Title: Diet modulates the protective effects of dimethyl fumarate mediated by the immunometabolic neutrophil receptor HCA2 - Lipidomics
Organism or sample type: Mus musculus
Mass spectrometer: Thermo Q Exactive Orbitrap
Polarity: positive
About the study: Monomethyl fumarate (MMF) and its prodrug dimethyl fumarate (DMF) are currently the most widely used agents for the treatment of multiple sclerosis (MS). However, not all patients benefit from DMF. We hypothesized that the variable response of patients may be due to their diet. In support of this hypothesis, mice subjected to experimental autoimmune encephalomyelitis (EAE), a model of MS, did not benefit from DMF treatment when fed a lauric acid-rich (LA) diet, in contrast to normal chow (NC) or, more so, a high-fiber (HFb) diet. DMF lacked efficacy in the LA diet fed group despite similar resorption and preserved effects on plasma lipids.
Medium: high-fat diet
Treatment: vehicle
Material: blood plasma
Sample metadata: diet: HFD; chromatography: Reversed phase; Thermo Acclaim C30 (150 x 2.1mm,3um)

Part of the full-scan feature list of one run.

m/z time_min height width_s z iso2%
768.9308 13.86 1.2e6 16 2 -
1582.8589 13.86 6.2e5 16 1 50
1515.3733 13.86 5.5e5 12 2 -
964.7311 13.86 4.7e5 14 1 -
1452.8969 13.86 4.0e5 14 1 68
986.7159 13.86 3.7e5 12 1 -
1599.8487 13.86 3.4e5 12 1 36
1503.8775 13.86 2.7e5 10 2 -
1572.8315 13.86 1.8e5 12 1 92
1650.8486 13.86 1.8e5 14 1 -
1267.8287 13.86 1.7e5 25 1 -
1577.8637 13.86 1.7e5 12 1 -
835.6676 13.90 7.3e5 16 1 -
682.6360 13.90 6.8e5 12 1 -
844.6886 13.90 6.3e5 12 1 -
634.5756 13.90 2.8e5 12 1 -
1517.8816 13.90 1.8e5 14 - -
918.6964 13.95 2.5e5 12 1 -
645.5468 13.95 2.4e5 15 1 -
1197.7989 13.95 1.8e5 9 1 -
944.7130 13.95 1.7e5 14 1 -
776.6189 13.98 3.7e6 23 1 12
667.5289 13.98 2.2e6 16 1 11
798.6006 13.98 5.5e5 20 1 -
662.5738 13.98 4.8e5 16 - -
629.5134 13.98 3.5e5 11 1 -
591.5725 13.98 2.6e5 15 1 -
692.5969 13.98 2.2e5 11 1 -
602.5494 13.98 1.8e5 11 - -
693.5449 14.01 3.3e6 11 1 13
805.6812 14.01 2.2e6 15 1 13
874.6699 14.01 1.0e6 22 1 -
802.5779 14.01 8.7e5 15 1 -
688.5896 14.01 7.6e5 13 1 15
824.5575 14.01 7.0e5 15 - -
830.6078 14.01 6.4e5 11 1 -
671.5629 14.01 5.6e5 11 1 11
782.6011 14.01 4.4e5 15 1 -
1010.7243 14.01 3.9e5 11 1 37
892.5442 14.01 3.3e5 13 - -
709.5188 14.01 3.3e5 13 1 -
1519.9632 14.01 2.5e5 13 1 -
896.6524 14.01 2.1e5 23 1 -
533.4575 14.01 2.1e5 11 1 -
895.6512 14.01 1.7e5 14 - -
829.6825 14.05 7.3e5 17 1 -
756.6273 14.05 4.7e5 51 1 -
1502.9364 14.05 2.5e5 13 1 32
960.5323 14.05 2.3e5 13 1 -
653.5525 14.05 2.2e5 13 1 -
1524.9162 14.05 1.9e5 13 1 39
825.6568 14.09 4.5e6 20 1 16
768.5923 14.09 6.2e5 17 1 -
914.6238 14.09 2.2e5 25 1 -
795.6375 14.12 2.4e6 21 1 11
656.6204 14.12 5.5e5 15 1 14
818.6745 14.12 4.0e5 8 1 -
773.6554 14.16 1.0e7 23 1 13
786.6376 14.16 3.3e5 18 1 -
719.5594 14.16 3.2e5 10 1 12
864.6494 14.19 2.9e6 16 1 -
506.5304 14.19 8.1e5 12 1 -
886.6312 14.19 4.4e5 16 1 -
931.6140 14.19 2.5e5 24 1 -
809.6793 14.19 2.0e5 21 1 -
802.6332 14.24 1.1e7 18 1 -
804.5907 14.24 4.9e6 19 1 -
824.6164 14.24 1.4e6 18 1 13
848.5571 14.24 7.4e5 14 1 22
842.6561 14.24 6.4e5 21 - -
825.6862 14.24 6.0e5 16 1 17
862.6309 14.24 5.0e5 16 - -
916.5432 14.24 3.9e5 14 1 -
1171.7821 14.24 2.8e5 12 1 33
1149.8004 14.24 2.6e5 12 1 -
984.5302 14.24 2.6e5 14 1 -
1295.3690 14.24 2.0e5 10 1 70
848.6525 14.26 8.5e6 20 1 -
888.6453 14.26 1.5e6 14 - -
870.6351 14.26 1.4e6 12 1 -
862.5929 14.26 6.5e5 14 1 -
884.5747 14.26 5.1e5 17 1 -
892.6030 14.26 4.5e5 21 1 -
878.6600 14.26 4.4e5 17 1 -
956.6336 14.26 4.1e5 17 - -
890.6518 14.26 3.5e5 14 - -
1028.7680 14.26 2.6e5 38 1 33
938.6220 14.26 2.3e5 20 - -
952.5634 14.26 1.7e5 14 1 -
1020.5505 14.26 1.7e5 12 1 -
840.6114 14.28 6.8e5 14 1 19
968.7108 14.28 5.4e5 13 1 19
817.2133 14.28 2.5e5 7 1 -
815.2151 14.28 2.2e5 7 1 -
833.1596 14.28 1.7e5 7 1 -
818.6458 14.32 1.5e6 16 1 16
857.6379 14.32 6.4e5 16 1 18
831.6953 14.32 6.0e5 20 1 -
778.6560 14.32 4.7e5 13 1 12
873.2668 14.32 4.7e5 10 - -
